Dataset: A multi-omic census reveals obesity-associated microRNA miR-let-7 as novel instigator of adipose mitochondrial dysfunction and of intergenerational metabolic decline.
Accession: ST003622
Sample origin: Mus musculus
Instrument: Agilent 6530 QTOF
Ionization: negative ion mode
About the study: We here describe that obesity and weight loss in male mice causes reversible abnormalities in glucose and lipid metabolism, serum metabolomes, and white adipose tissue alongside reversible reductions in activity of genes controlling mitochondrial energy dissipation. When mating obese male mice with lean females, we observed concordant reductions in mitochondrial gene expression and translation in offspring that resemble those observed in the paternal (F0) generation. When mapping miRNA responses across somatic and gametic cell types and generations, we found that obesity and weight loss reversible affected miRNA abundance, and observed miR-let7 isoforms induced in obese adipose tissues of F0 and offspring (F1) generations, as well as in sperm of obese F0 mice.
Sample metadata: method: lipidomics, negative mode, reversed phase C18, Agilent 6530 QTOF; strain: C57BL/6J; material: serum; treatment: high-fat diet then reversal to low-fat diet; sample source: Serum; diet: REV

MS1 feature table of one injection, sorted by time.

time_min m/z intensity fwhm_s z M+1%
4.55 172.030 1.1e3 12 - -
4.56 181.070 2.2e3 13 - -
4.56 837.547 2.1e3 7 - -
4.56 197.049 1.9e3 96 - -
4.56 874.559 1.2e3 3 - -
4.56 363.248 1.1e3 18 - -
4.56 292.032 1.1e3 7 - -
4.57 89.024 3.0e3 31 - -
4.57 1001.571 2.1e3 6 1 58
4.57 321.000 1.5e3 3 - -
4.57 475.209 1.4e3 40 - -
4.57 482.150 1.2e3 47 - -
4.58 1089.595 1.6e3 6 1 60
4.58 1165.576 1.1e3 5 - -
4.58 919.568 2.7e3 6 - -
4.58 337.231 2.1e3 8 - -
4.58 1083.573 1.9e3 5 1 55
4.58 253.033 1.5e3 15 - -
4.58 816.554 1.3e3 5 - -
4.58 762.880 1.3e3 4 - -
4.58 285.182 1.3e3 5 - -
4.58 101.020 1.2e3 5 - -
4.58 543.441 1.2e3 5 - -
4.59 725.927 1.6e3 5 2 106
4.59 860.581 1.5e3 4 - -
4.59 431.176 1.3e3 10 - -
4.59 397.339 1.1e3 2 - -
4.59 700.529 1.1e3 7 - -
4.60 737.536 2.7e3 5 1 64
4.60 375.178 1.8e3 11 - -
4.60 1330.066 1.5e3 4 1 116
4.60 1025.548 1.4e3 6 1 63
4.61 461.362 2.4e3 6 1 40
4.61 555.439 1.5e3 23 1 53
4.61 945.555 1.4e3 4 - -
4.61 867.496 1.3e3 3 - -
4.61 865.562 1.2e3 3 - -
4.61 449.157 1.1e3 22 - -
4.62 684.541 2.2e3 4 - -
4.62 744.561 2.2e3 5 1 51
